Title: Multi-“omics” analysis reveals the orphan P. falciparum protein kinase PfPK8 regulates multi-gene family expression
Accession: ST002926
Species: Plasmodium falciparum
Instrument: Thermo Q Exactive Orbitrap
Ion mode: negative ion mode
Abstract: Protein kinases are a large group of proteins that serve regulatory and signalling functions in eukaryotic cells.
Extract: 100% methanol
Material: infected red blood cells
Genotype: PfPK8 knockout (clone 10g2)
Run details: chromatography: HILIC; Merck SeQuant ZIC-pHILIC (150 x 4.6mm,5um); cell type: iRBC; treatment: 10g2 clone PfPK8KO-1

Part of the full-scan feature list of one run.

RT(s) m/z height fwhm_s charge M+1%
1572 122.979 5.5e5 6 - -
1573 184.968 1.2e7 21 1 3
1573 632.794 1.2e6 11 - -
1573 122.958 7.2e5 18 - -
1573 246.942 7.2e5 16 - -
1573 100.979 6.6e5 8 - -
1573 362.891 5.9e5 15 - -
1573 683.440 5.2e5 8 - -
1574 188.939 5.6e7 17 1 2
1574 228.932 4.9e7 17 1 2
1574 400.868 3.8e7 14 1 6
1574 294.904 3.6e7 16 1 4
1574 162.960 1.5e7 19 1 1
1574 347.886 1.5e7 14 1 5
1574 440.860 1.2e7 14 1 5
1574 506.832 9.3e6 13 - -
1574 312.914 6.9e6 17 1 5
1574 824.725 5.8e6 14 1 10
1574 546.825 3.3e6 14 1 8
1574 930.690 2.9e6 12 1 14
1574 559.814 1.9e6 12 1 7
1574 665.779 1.6e6 14 - -
1574 368.384 1.5e6 12 2 38
1574 348.388 1.4e6 13 2 54
1574 1014.672 1.2e6 12 - -
1574 738.758 1.2e6 11 1 11
1574 453.850 9.4e5 13 - -
1574 771.743 9.3e5 12 - -
1574 791.742 7.3e5 14 - -
1574 877.708 6.6e5 12 - -
1574 526.829 6.5e5 14 - -
1574 844.725 5.7e5 10 - -
1574 897.707 5.4e5 8 - -
1574 601.805 5.1e5 8 - -
1575 122.968 3.7e7 19 1 1
1575 334.896 3.2e7 16 1 4
1575 100.985 3.2e7 21 1 1
1575 166.957 1.8e7 19 1 3
1575 144.975 1.5e7 20 1 3
1575 206.950 1.5e7 19 - -
1575 367.882 1.3e7 13 1 5
1575 612.797 9.2e6 14 - -
1575 140.978 8.9e6 20 - -
1575 268.924 5.0e6 17 1 2
1575 190.955 2.8e6 16 - -
1575 272.922 2.7e6 19 - -
1575 484.850 2.7e6 14 - -
1575 150.963 2.5e6 17 - -
1575 579.811 2.3e6 11 - -
1575 718.761 2.2e6 15 1 10
1575 378.886 1.7e6 16 - -
1575 314.900 1.6e6 14 - -
1575 168.973 1.6e6 19 - -
1575 685.776 1.4e6 13 - -
1575 401.370 1.4e6 12 - -
1575 389.877 7.7e5 13 - -
1575 1036.653 7.5e5 11 - -
1575 802.741 6.8e5 10 - -
1575 590.815 6.6e5 14 - -
1575 654.789 5.8e5 11 - -
1575 462.869 5.4e5 8 - -
1576 256.927 1.4e6 14 - -
1576 96.988 1.1e6 19 - -
1576 908.707 6.5e5 16 - -
1576 296.921 6.1e5 14 - -
1576 294.939 5.4e5 10 - -
1577 190.944 7.0e5 17 - -
1580 100.994 5.4e5 13 - -
1599 204.913 5.3e5 8 - -
1613 220.887 7.7e5 28 - -
1614 156.914 8.5e5 17 - -
1614 438.772 5.7e5 15 - -
1615 374.773 1.6e6 15 1 4
1616 154.916 5.0e6 17 - -
1616 198.905 4.9e6 17 1 3
1616 292.828 1.8e6 14 - -
1616 436.774 1.5e6 15 - -
1616 294.826 5.5e5 15 - -
1617 116.960 2.4e7 20 1 1
1617 160.949 1.5e7 20 1 2
1617 236.861 1.2e7 16 1 3
1617 336.818 2.8e6 16 1 4
1617 298.862 1.2e6 16 1 4
1617 398.818 6.9e5 16 - -
1617 430.740 6.5e5 15 - -
1617 254.872 6.1e5 15 - -
1617 536.730 5.4e5 16 1 20
1618 260.906 1.4e6 18 1 4
1618 216.916 1.4e6 18 1 3
1618 376.771 5.8e5 15 - -
1618 512.685 5.4e5 15 - -
1618 474.730 5.2e5 16 1 10
1620 100.965 9.6e5 15 - -
1620 116.951 6.4e5 4 - -
1620 144.955 6.3e5 20 - -
1623 100.965 7.9e5 6 - -
1673 293.176 2.7e6 11 1 19
1674 171.139 6.3e5 19 1 10
1679 94.980 1.1e6 12 - -
1682 166.054 1.0e6 25 1 6
1684 112.986 1.7e7 21 - -
1687 94.980 8.5e5 10 - -
1688 112.986 2.2e7 4 - -
1695 112.977 5.3e5 5 - -
1697 277.145 8.5e5 28 1 17
1698 112.986 2.4e7 10 1 2
1698 225.161 9.2e6 38 - -
1698 514.328 7.2e6 43 1 24
1698 213.161 3.6e6 37 1 14
1698 367.224 7.3e5 36 - -
1698 283.264 7.3e6 32 1 20
1702 112.986 2.3e7 4 - -
1702 227.177 1.1e6 8 - -
1702 227.220 8.9e5 13 - -
1702 255.255 7.0e5 11 - -
1702 255.204 6.9e5 13 1 17
1703 451.329 2.9e7 35 - -
1703 399.250 3.7e6 34 1 24
1703 207.012 6.2e5 15 - -
1704 513.330 1.5e7 34 - -
1704 740.501 7.4e6 33 - -
1704 453.335 1.3e6 36 - -
1705 269.249 6.4e5 29 - -
1706 112.986 2.1e7 15 - -
1707 116.935 2.0e6 31 - -
1707 241.156 1.7e6 43 - -
1707 257.239 1.1e6 26 - -
1708 143.083 8.0e5 49 - -
1708 439.329 5.9e5 34 - -
1709 452.332 7.5e6 37 - -
1709 369.251 1.2e6 34 - -
1710 255.233 5.1e7 28 1 18
1710 677.497 1.9e7 33 1 42
1710 739.498 1.6e7 32 - -
1710 227.225 1.9e6 7 1 14
1710 281.249 1.5e6 28 1 22
1710 226.165 1.2e6 38 - -
1710 339.200 5.5e5 28 1 27
1710 112.994 5.1e5 13 - -
1711 114.936 3.9e6 31 - -
1712 325.184 2.2e6 28 1 20
1712 212.075 1.4e6 15 1 13
1712 269.212 5.2e5 20 - -
1713 199.170 5.6e6 19 1 14
1713 279.233 2.7e6 27 1 20
1713 741.503 2.0e6 37 - -
1713 297.153 1.0e6 25 1 19
1713 135.945 8.4e5 27 - -
1713 271.228 5.6e5 20 1 16
1713 227.202 9.9e7 24 1 15
1713 311.169 2.7e6 28 1 20
1713 487.306 1.9e6 39 - -
1713 265.148 1.3e6 24 - -
1713 241.217 1.3e6 26 - -
1713 391.285 7.9e5 16 1 32
1713 467.324 7.6e5 31 1 29
1713 255.255 6.7e5 7 - -
1714 489.305 7.1e5 37 1 26
1716 227.232 7.9e5 5 - -
1717 227.178 1.4e6 8 1 15
1717 255.205 5.7e5 8 - -
1719 488.309 6.2e5 39 - -
1720 112.986 1.8e7 7 - -
1720 123.902 6.9e5 24 - -
